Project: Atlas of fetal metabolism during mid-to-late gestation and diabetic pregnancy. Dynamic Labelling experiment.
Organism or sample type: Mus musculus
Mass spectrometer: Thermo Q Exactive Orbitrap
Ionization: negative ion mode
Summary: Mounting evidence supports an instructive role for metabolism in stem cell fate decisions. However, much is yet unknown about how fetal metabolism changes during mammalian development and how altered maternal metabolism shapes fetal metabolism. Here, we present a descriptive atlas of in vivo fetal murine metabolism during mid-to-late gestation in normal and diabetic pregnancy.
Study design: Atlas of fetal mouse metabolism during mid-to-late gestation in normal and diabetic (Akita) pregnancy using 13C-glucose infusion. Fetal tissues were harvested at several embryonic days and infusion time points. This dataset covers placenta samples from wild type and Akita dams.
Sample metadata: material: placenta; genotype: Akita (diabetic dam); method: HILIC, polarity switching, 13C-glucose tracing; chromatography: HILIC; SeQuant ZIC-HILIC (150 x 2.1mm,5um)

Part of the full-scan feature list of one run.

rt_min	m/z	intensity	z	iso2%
0.39	229.9177	8.9e3	-	-
0.44	118.8982	9.3e3	-	-
0.44	240.8806	6.8e3	-	-
0.44	460.8216	6.8e3	-	-
0.44	328.1668	6.7e3	-	-
0.50	458.8246	2.3e4	-	-
0.50	118.9502	1.9e4	-	-
0.50	182.9219	1.6e4	-	-
0.50	498.8169	9.8e3	-	-
0.50	158.0809	6.4e3	-	-
0.56	352.8607	4.9e4	-	-
0.56	83.9608	2.2e4	-	-
0.56	288.8866	2.0e4	-	-
0.56	189.9252	1.8e4	-	-
0.56	541.9035	8.1e3	-	-
0.56	198.8910	7.3e3	-	-
0.62	286.8895	6.0e4	-	-
0.62	180.9248	4.7e4	-	-
0.62	246.0561	4.4e4	-	-
0.62	248.8940	3.2e4	-	-
0.62	92.9266	2.7e4	-	-
0.62	435.9397	1.2e4	-	-
0.62	150.8881	1.0e4	-	-
0.62	475.9319	1.0e4	-	-
0.62	108.0203	7.9e3	-	-
0.62	304.8546	7.3e3	-	-
0.62	158.9428	7.0e3	-	-
0.67	246.8969	9.7e4	-	-
0.67	392.8532	3.3e4	-	-
0.67	295.8895	2.7e4	-	-
0.67	224.0117	2.2e4	-	-
0.67	335.8822	1.5e4	-	-
0.67	262.8710	1.1e4	-	-
0.67	302.8633	9.9e3	-	-
0.67	306.8526	6.2e3	-	-
0.67	76.9575	6.0e3	-	-
0.73	94.9236	1.9e4	-	-
0.73	368.8345	8.9e3	-	-
0.73	226.0086	8.4e3	-	-
0.73	120.9473	6.5e3	-	-
0.73	191.9221	6.0e3	-	-
0.73	581.8956	5.4e3	-	-
0.79	238.8836	9.6e3	-	-
0.79	85.9578	7.9e3	-	-
0.79	300.8756	6.2e3	-	-
0.79	208.9332	6.1e3	-	-
0.84	408.8265	7.1e3	-	-
0.90	232.9235	1.0e4	-	-
0.90	351.1912	6.6e3	-	-
0.96	108.0200	9.1e3	-	-
1.01	94.9822	8.7e3	-	-
1.07	399.8822	7.0e3	-	-
1.07	560.8084	7.0e3	-	-
1.07	154.0495	5.8e3	-	-
1.07	140.9845	5.6e3	-	-
1.07	113.9248	5.6e3	-	-
1.13	243.0863	6.6e3	-	-
1.13	120.0441	6.5e3	-	-
1.13	194.1172	5.8e3	-	-
1.19	532.9377	7.7e3	-	-
1.19	278.9276	6.2e3	-	-
1.19	155.0810	5.7e3	-	-
1.19	256.0848	5.2e3	-	-
1.24	312.9132	6.4e4	-	-
1.24	628.7669	7.8e3	-	-
1.24	139.0385	7.4e3	-	-
1.24	109.9845	7.3e3	-	-
1.24	137.0593	7.1e3	-	-
1.24	196.0965	6.3e3	-	-
1.24	164.0452	6.2e3	-	-
1.24	123.0073	6.1e3	-	-
1.24	295.9057	5.8e3	-	-
1.24	605.8830	5.7e3	-	-
1.30	173.9560	1.0e4	-	-
1.30	474.8457	7.8e3	-	-
1.30	336.8987	7.3e3	-	-
1.30	499.9193	7.2e3	-	-
1.30	103.0022	7.1e3	-	-
1.30	381.0254	6.7e3	-	-
1.30	150.0295	6.6e3	-	-
1.30	402.8704	6.3e3	-	-
1.30	153.0542	5.7e3	-	-
1.35	131.0349	1.1e4	-	-
1.35	108.0205	7.8e3	-	-
1.35	433.9474	6.7e3	-	-
1.35	149.0081	6.4e3	-	-
1.35	526.8166	6.2e3	-	-
1.35	193.0858	6.0e3	-	-
1.35	199.9528	6.0e3	-	-
1.41	155.9454	8.3e3	-	-
1.41	259.1054	6.8e3	-	-
1.41	562.7960	6.7e3	-	-
1.52	473.2808	8.1e4	-	-
1.58	241.0713	7.0e4	-	-
1.58	653.2991	6.9e4	-	-
1.58	277.1436	6.1e4	-	-
1.58	221.0808	5.7e4	-	-
1.63	197.1534	1.9e5	-	-
1.63	748.5240	1.8e5	-	-
1.63	145.9821	4.1e4	-	-
